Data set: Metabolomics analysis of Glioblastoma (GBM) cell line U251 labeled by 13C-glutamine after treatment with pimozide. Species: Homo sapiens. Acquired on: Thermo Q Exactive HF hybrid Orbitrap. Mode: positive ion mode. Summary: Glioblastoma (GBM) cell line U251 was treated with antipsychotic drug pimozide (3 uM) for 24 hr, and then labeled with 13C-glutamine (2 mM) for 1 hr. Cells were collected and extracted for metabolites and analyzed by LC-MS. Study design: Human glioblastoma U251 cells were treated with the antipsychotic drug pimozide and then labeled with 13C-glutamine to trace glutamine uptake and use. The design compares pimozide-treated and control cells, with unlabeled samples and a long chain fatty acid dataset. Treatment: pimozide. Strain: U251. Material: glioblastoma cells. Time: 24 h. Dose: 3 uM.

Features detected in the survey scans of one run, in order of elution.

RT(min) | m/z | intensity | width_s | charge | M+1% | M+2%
20.28 | 430.913 | 2.7e5 | 55 | - | - | -
20.28 | 240.967 | 2.4e5 | 65 | - | - | -
20.29 | 294.938 | 2.4e5 | 74 | - | - | -
20.29 | 205.086 | 9.0e5 | 2 | 1 | 13 | -
20.36 | 235.169 | 2.1e5 | 3 | 1 | 13 | -
20.45 | 351.213 | 3.0e5 | 2 | - | - | -
20.45 | 350.289 | 2.5e5 | 2 | 1 | 21 | -
20.45 | 355.245 | 2.5e5 | 2 | 1 | 21 | -
20.46 | 311.219 | 2.3e5 | 2 | 1 | 17 | -
20.47 | 312.362 | 2.3e5 | 15 | 1 | 26 | -
20.47 | 242.284 | 2.2e5 | 24 | 1 | 20 | -
20.52 | 369.124 | 4.9e5 | 3 | 1 | 24 | -
20.52 | 386.151 | 2.4e5 | 3 | 1 | 26 | -
20.59 | 113.096 | 1.8e5 | 2 | - | - | -
20.63 | 328.263 | 7.8e5 | 2 | 1 | 25 | 4
20.63 | 283.262 | 2.1e5 | 5 | 1 | 20 | -
20.63 | 228.232 | 8.7e5 | 4 | 1 | 16 | -
20.63 | 370.294 | 7.4e5 | 3 | 1 | 17 | -
20.63 | 414.320 | 2.1e5 | 3 | 1 | 28 | -
20.68 | 524.370 | 2.5e5 | 5 | - | - | -
20.68 | 425.214 | 2.8e5 | 2 | 1 | 22 | -
20.89 | 628.192 | 2.2e5 | 6 | 1 | 58 | 44
20.95 | 251.046 | 9.8e5 | 3 | 1 | 14 | -
20.95 | 363.171 | 3.9e5 | 3 | 1 | 23 | -
20.95 | 385.152 | 2.0e5 | 3 | 1 | 24 | -
20.98 | 480.156 | 3.9e5 | 2 | 1 | 42 | 31
20.98 | 463.130 | 4.1e5 | 2 | 1 | 46 | 29
20.98 | 485.111 | 2.7e5 | 2 | 1 | 43 | 33
20.99 | 311.255 | 2.0e5 | 10 | 1 | 24 | -
21.03 | 292.284 | 7.4e5 | 3 | 1 | 19 | -
21.03 | 297.239 | 1.3e6 | 3 | 1 | 17 | 2
21.03 | 275.257 | 7.0e5 | 3 | 1 | 17 | -
21.04 | 319.283 | 1.3e6 | 3 | 1 | 19 | 3
21.04 | 380.336 | 1.3e6 | 2 | 1 | 23 | 3
21.04 | 341.265 | 5.8e5 | 2 | 1 | 21 | -
21.04 | 424.362 | 2.7e5 | 3 | 1 | 29 | -
21.04 | 363.309 | 2.1e5 | 2 | 1 | 23 | -
21.08 | 242.247 | 4.9e5 | 4 | 1 | 17 | -
21.16 | 350.325 | 3.4e5 | 8 | 1 | 25 | -
21.16 | 333.299 | 2.8e5 | 7 | 1 | 21 | -
21.18 | 311.294 | 2.6e5 | 5 | 1 | 21 | -
21.30 | 311.255 | 5.0e5 | 8 | 1 | 23 | -
21.30 | 306.299 | 2.6e5 | 8 | - | - | -
21.31 | 289.273 | 3.4e5 | 7 | 1 | 20 | -
21.47 | 420.332 | 2.9e5 | 3 | 1 | 27 | -
21.53 | 432.279 | 3.2e5 | 142 | 1 | 21 | -
21.53 | 300.201 | 2.5e5 | 162 | - | - | -
21.53 | 344.226 | 3.7e5 | 153 | 1 | 18 | -
21.53 | 409.270 | 3.2e5 | 6 | 1 | 28 | -
21.53 | 550.629 | 2.5e5 | 78 | 1 | 42 | -
21.53 | 416.373 | 1.8e5 | 8 | 1 | 27 | -
21.53 | 763.601 | 7.2e5 | 4 | 1 | 46 | 14
21.53 | 476.306 | 2.1e5 | 143 | - | - | -
21.60 | 270.278 | 3.7e5 | 3 | 1 | 18 | -
21.68 | 554.174 | 7.0e5 | 4 | - | - | -
21.68 | 556.172 | 2.5e5 | 4 | 1 | 37 | 17
21.70 | 555.175 | 3.7e5 | 4 | - | - | -
21.73 | 461.328 | 2.0e5 | 5 | 1 | 24 | -
21.73 | 226.180 | 2.3e5 | 3 | 1 | 14 | -
21.77 | 506.529 | 1.4e6 | 40 | - | - | -
21.77 | 537.535 | 1.9e5 | 30 | 1 | 40 | -
21.88 | 228.195 | 2.2e5 | 4 | 1 | 15 | -
21.91 | 536.165 | 4.1e5 | 19 | 1 | 52 | -
21.94 | 284.294 | 1.8e5 | 5 | - | - | -
21.99 | 507.532 | 5.3e5 | 40 | - | - | -
21.99 | 610.181 | 2.2e5 | 25 | - | - | -
22.04 | 384.346 | 1.9e5 | 6 | - | - | -
22.07 | 338.341 | 2.5e5 | 5 | - | - | -
22.11 | 326.875 | 3.3e5 | 1 | 1 | 16 | -
22.11 | 171.149 | 1.4e6 | 1 | 1 | 10 | -
22.11 | 123.964 | 1.3e6 | 1 | - | - | -
22.11 | 123.080 | 1.3e6 | 1 | - | - | -
22.11 | 420.884 | 1.2e6 | 1 | - | - | -
22.11 | 138.091 | 1.2e6 | 1 | - | - | -
22.11 | 284.910 | 9.9e5 | 1 | - | - | -
22.11 | 107.967 | 9.0e5 | 1 | - | - | -
22.11 | 230.938 | 8.7e5 | 1 | - | - | -
22.11 | 206.893 | 7.7e5 | 1 | - | - | -
22.11 | 113.071 | 7.2e5 | 1 | - | - | -
22.11 | 154.122 | 6.9e5 | 1 | - | - | -
22.11 | 342.868 | 6.2e5 | 1 | - | - | -
22.11 | 243.941 | 5.9e5 | 1 | - | - | -
22.11 | 354.893 | 5.7e5 | 1 | - | - | -
22.11 | 410.855 | 5.5e5 | 1 | - | - | -
22.11 | 139.050 | 5.4e5 | 1 | - | - | -
22.11 | 120.102 | 5.3e5 | 1 | - | - | -
22.11 | 366.912 | 4.8e5 | 1 | - | - | -
22.11 | 110.096 | 4.7e5 | 1 | - | - | -
22.11 | 434.900 | 4.7e5 | 0 | - | - | -
22.11 | 131.961 | 4.7e5 | 1 | - | - | -
22.11 | 123.091 | 4.6e5 | 1 | - | - | -
22.11 | 187.144 | 4.4e5 | 1 | - | - | -
22.11 | 88.112 | 4.3e5 | 10 | - | - | -
22.11 | 121.039 | 4.3e5 | 1 | - | - | -
22.11 | 274.880 | 4.0e5 | 1 | - | - | -
22.11 | 138.127 | 4.0e5 | 1 | - | - | -
22.11 | 60.081 | 3.8e5 | 1 | - | - | -
22.11 | 174.148 | 3.8e5 | 1 | - | - | -
22.11 | 232.935 | 3.4e5 | 1 | - | - | -
22.11 | 165.113 | 3.3e5 | 1 | - | - | -
